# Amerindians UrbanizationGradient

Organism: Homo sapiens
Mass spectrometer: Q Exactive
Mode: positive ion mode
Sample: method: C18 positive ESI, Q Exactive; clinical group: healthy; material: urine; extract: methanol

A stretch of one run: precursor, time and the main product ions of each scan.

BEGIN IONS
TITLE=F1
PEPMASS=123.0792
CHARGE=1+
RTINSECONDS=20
79.0545 22
82.0528 100
95.0492 17
105.0336 27
106.0369 5
123.0795 3
END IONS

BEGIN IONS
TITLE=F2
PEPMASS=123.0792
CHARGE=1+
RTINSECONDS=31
79.0545 16
82.0528 100
95.0492 13
105.0336 18
END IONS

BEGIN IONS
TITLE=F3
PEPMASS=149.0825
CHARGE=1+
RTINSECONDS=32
67.0295 100
93.0700 4
103.0543 4
105.0337 10
107.0493 9
121.0649 32
131.0493 4
END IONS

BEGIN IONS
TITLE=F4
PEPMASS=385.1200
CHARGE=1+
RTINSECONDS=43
141.0183 7
146.0602 71
159.0323 3
192.0657 100
193.0690 4
203.0227 3
214.0388 3
245.0333 13
263.0440 4
END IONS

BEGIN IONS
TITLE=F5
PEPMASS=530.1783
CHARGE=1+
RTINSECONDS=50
146.0602 15
188.0708 100
189.0742 4
205.0975 29
245.0336 4
END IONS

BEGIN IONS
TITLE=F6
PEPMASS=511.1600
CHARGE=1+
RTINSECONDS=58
170.0486 18
171.0329 25
188.0593 39
189.0435 33
214.0388 82
215.0226 35
232.0495 100
353.1027 39
354.0859 92
372.0963 34
END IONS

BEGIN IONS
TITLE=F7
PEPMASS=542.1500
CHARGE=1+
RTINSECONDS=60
141.0225 6
159.0330 12
171.0328 5
215.0234 7
227.0234 14
232.0499 6
245.0334 100
263.0439 24
384.0975 30
385.0807 64
END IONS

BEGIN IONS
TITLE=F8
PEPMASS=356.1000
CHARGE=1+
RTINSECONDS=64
120.0445 14
159.0327 10
162.0551 100
164.0708 13
171.0338 10
180.0653 17
181.0972 8
189.0438 13
215.0230 24
245.0335 32
END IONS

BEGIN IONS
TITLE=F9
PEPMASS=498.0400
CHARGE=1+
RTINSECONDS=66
141.0224 11
159.0329 9
188.0707 12
205.0976 3
214.0479 4
227.0215 12
238.0385 6
245.0332 100
263.0441 23
418.0820 8
END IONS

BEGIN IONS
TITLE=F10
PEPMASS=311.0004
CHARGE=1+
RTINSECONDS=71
178.0178 21
180.0333 18
180.1021 14
196.0282 21
198.0440 19
206.0120 20
224.0234 100
242.0338 21
287.9847 96
305.9951 34
END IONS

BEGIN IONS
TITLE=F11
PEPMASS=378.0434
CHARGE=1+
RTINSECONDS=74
132.0446 4
203.0817 8
257.0602 5
275.0704 79
291.0655 5
293.0807 64
337.0165 13
355.0279 100
356.0307 6
373.0387 13
END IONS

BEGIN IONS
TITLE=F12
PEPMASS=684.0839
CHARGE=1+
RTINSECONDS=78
197.0482 9
215.0592 100
216.0624 5
233.0697 43
259.0485 9
330.1013 28
339.0059 6
348.1118 3
374.0914 16
454.0479 16
END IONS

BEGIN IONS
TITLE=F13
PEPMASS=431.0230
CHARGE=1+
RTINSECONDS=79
183.1128 10
192.0333 21
210.0440 62
218.0123 5
228.0545 13
236.0233 61
254.0337 100
272.0439 6
351.0659 28
369.0762 20
END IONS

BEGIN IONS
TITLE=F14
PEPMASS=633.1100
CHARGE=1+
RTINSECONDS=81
197.0481 9
215.0593 100
216.0628 4
233.0699 40
259.0487 6
330.1014 15
339.0078 4
376.1069 20
END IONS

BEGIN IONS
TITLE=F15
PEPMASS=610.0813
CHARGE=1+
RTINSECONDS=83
105.0336 11
192.0332 17
210.0440 58
228.0546 12
236.0232 56
254.0336 97
327.1015 24
351.0650 10
397.0711 100
415.0816 40
END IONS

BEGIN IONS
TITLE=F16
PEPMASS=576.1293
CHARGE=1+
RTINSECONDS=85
192.0332 28
210.0440 94
228.0546 19
236.0232 64
254.0337 100
272.0443 6
327.1017 31
353.0814 8
397.0711 77
415.0818 32
END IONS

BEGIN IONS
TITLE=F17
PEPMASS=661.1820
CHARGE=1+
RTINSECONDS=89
160.0282 8
192.0332 7
206.0490 12
259.0752 100
260.0589 8
277.0856 67
321.0757 8
351.0655 8
438.1339 10
482.1236 37
END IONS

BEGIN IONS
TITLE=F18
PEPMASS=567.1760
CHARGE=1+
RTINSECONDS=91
142.0177 6
160.0283 11
192.0332 9
206.0490 10
259.0753 100
260.0591 6
277.0858 69
303.0681 20
344.1286 18
567.1767 8
END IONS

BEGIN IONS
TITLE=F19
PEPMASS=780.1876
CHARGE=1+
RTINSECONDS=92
160.0283 5
206.0491 9
259.0753 100
260.0590 6
277.0857 65
321.0758 11
344.1286 11
436.1183 11
479.1966 4
567.1769 20
END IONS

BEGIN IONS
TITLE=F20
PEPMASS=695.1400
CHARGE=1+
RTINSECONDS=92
116.0018 5
206.0490 12
259.0753 100
260.0560 8
260.0796 4
277.0857 67
321.0757 25
339.0866 9
436.1182 24
482.1236 23
END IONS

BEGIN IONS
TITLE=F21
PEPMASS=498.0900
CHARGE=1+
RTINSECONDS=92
175.0168 23
208.0058 15
232.0422 19
234.0214 100
273.0317 21
274.0397 15
275.0474 68
293.0580 96
307.0370 59
319.0377 40
END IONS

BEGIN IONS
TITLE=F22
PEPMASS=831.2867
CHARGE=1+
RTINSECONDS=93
142.0177 5
160.0283 7
192.0333 6
206.0489 7
259.0753 100
277.0858 69
344.1285 19
479.1966 7
523.1866 6
567.1768 28
END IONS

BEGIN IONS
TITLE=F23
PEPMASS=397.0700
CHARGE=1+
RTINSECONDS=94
56.9653 5
192.0331 30
210.0439 100
228.0546 19
236.0231 46
254.0336 77
272.0439 4
276.0898 4
327.1015 19
397.0701 12
END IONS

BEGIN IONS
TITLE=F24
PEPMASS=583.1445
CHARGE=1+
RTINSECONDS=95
130.0499 18
208.0056 13
232.0423 17
234.0213 100
273.0318 14
274.0394 21
275.0472 58
293.0579 68
307.0370 46
319.0374 29
END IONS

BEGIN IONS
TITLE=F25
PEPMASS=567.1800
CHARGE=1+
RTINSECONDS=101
116.0020 6
160.0283 11
192.0333 9
206.0490 11
259.0753 100
260.0591 6
277.0857 66
303.0714 26
344.1286 19
567.1768 8
END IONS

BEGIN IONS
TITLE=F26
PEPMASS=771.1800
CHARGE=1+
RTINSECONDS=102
206.0490 10
259.0752 100
260.0588 8
275.0701 8
277.0856 67
321.0756 36
339.0867 11
427.1181 17
507.0750 7
567.1772 8
END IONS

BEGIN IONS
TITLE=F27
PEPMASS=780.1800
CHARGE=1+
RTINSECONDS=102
160.0282 5
206.0490 9
259.0752 100
260.0556 6
277.0856 65
321.0756 13
339.0864 5
344.1288 12
436.1182 9
567.1769 22
END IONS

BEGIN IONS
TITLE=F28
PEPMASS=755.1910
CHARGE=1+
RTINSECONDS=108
160.0285 7
192.0336 6
206.0491 7
259.0752 100
277.0858 71
321.0751 12
344.1294 14
479.1960 9
491.0796 7
567.1765 22
END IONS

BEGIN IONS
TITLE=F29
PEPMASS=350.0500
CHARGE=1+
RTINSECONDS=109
163.0063 4
181.0173 37
199.0279 78
217.0387 11
244.9789 12
262.9896 100
281.0000 94
286.0053 26
299.0103 5
304.0157 17
END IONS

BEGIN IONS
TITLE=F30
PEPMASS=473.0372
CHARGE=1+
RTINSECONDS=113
181.0174 16
199.0278 34
217.0385 5
244.9790 19
262.9896 100
280.9999 51
299.0092 4
335.0251 15
353.0369 37
371.0475 14
END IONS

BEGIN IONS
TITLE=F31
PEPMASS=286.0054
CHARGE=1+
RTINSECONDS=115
181.0173 39
183.0329 7
184.0045 7
199.0279 100
215.0817 7
217.0386 14
243.1129 21
244.9794 9
262.9896 77
280.9999 57
END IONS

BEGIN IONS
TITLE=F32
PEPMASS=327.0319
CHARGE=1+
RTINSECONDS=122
152.0708 49
181.0173 36
182.0495 12
199.0279 84
208.0288 16
244.9789 13
262.9896 100
281.0000 82
286.0054 17
304.0158 14
END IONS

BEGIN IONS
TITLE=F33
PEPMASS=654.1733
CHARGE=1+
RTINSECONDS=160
131.0492 22
218.0492 24
236.0595 88
254.0700 31
262.0386 55
280.0489 100
379.1328 27
405.1125 9
449.1024 91
467.1126 27
END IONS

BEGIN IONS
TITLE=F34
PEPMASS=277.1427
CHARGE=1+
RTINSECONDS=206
151.0755 8
163.0756 8
165.0913 9
189.0912 8
215.1069 7
217.1225 10
231.1381 25
241.1225 12
259.1329 15
277.1416 100
END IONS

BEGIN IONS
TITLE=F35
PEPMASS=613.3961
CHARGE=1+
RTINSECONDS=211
122.0965 18
126.0914 5
164.1071 10
182.1177 100
183.1211 4
247.1805 21
289.1909 4
307.2011 55
308.2044 4
END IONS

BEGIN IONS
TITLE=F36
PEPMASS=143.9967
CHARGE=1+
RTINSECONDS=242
56.9653 12
70.0129 13
79.0181 100
84.9599 8
88.0233 63
121.9662 8
122.0193 8
END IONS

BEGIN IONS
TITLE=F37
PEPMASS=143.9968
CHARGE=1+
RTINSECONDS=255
56.9653 10
70.0129 14
79.0181 100
84.9599 6
88.0233 58
121.9662 7
122.0193 6
END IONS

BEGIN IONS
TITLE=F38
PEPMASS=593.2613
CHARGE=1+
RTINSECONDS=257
180.1024 30
229.9647 18
303.1701 9
428.2820 9
454.2629 57
472.2736 100
473.2802 16
490.2869 12
552.2297 50
570.2428 15
END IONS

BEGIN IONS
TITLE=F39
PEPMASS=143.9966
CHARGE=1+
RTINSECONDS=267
56.9653 12
70.0129 14
79.0181 100
84.9598 6
88.0233 59
121.9662 8
122.0193 5
END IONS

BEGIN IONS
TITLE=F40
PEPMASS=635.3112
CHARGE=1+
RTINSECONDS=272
180.1020 10
224.0597 17
331.1368 19
343.1412 8
349.1440 100
367.1547 35
385.1433 9
456.2177 12
510.2276 24
635.3166 12
END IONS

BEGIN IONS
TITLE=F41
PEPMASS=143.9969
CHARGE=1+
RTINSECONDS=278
56.9653 13
70.0129 13
79.0181 100
84.9599 5
88.0233 58
121.9662 7
122.0192 4
END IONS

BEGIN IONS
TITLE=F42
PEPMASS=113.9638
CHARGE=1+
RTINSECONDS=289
69.0703 4
71.0295 100
71.0496 10
72.0812 5
72.9375 9
80.0346 30
86.0714 6
90.9479 4
91.0012 10
100.0244 5
END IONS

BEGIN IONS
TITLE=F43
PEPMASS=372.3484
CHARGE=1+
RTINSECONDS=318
57.0704 51
69.0704 78
71.0860 50
81.0701 57
83.0858 76
95.0857 68
97.1013 94
99.0442 100
111.1168 53
372.3505 78
END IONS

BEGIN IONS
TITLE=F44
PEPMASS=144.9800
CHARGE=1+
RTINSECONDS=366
62.9295 18
103.9556 11
121.9662 100
144.9823 6
END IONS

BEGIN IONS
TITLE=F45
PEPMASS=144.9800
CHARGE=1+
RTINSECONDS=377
62.9295 17
103.9556 11
121.9662 100
144.9822 6
END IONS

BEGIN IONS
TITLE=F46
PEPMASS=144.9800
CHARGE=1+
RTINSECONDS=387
62.9295 16
103.9556 11
121.9662 100
144.9822 7
END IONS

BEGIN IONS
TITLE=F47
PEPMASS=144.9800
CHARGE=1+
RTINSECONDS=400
62.9295 18
103.9556 12
121.9662 100
144.9823 6
END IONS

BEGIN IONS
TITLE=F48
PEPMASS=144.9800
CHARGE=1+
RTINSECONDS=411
62.9295 17
103.9557 11
121.9662 100
144.9823 6
END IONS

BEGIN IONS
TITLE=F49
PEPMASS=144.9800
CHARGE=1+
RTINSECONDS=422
62.9295 17
103.9556 11
121.9662 100
144.9823 6
END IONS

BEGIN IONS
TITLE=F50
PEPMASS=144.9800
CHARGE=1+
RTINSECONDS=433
62.9295 17
103.9556 11
121.9662 100
144.9823 5
END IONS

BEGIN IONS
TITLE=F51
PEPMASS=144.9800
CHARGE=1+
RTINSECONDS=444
62.9295 18
103.9556 11
121.9662 100
144.9823 6
END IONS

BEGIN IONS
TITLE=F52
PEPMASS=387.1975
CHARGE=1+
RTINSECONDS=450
64.9778 5
89.0599 2
90.9766 2
184.7979 2
184.8889 1
224.0317 2
283.1510 2
341.1941 15
364.2895 1
387.1990 100
END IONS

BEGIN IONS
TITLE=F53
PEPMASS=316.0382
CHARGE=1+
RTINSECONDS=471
105.0336 67
150.9842 9
208.0058 66
209.9849 31
221.9852 21
227.9957 17
231.0217 100
238.9875 9
252.8945 8
270.9055 8
END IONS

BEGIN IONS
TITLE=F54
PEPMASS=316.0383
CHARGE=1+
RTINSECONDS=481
101.9639 7
105.0337 73
150.9848 11
208.0058 69
209.9851 36
221.9854 19
227.9958 21
231.0218 100
238.9880 8
249.0096 8
END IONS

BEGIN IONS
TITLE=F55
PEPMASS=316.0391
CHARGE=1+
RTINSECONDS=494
84.9599 16
105.0337 81
187.1118 8
208.0060 70
209.9850 36
221.9852 16
227.9950 24
231.0219 100
232.9284 8
249.0089 18
END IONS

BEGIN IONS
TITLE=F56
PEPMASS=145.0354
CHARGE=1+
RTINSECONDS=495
56.9654 4
62.9295 6
84.9599 100
97.0078 5
102.9704 26
103.9558 5
120.9810 13
121.9663 42
122.0194 67
END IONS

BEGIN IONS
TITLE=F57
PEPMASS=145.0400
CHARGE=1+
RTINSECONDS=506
56.9653 4
84.9599 100
97.0078 3
102.9704 29
120.9810 15
121.9663 17
122.0194 48
END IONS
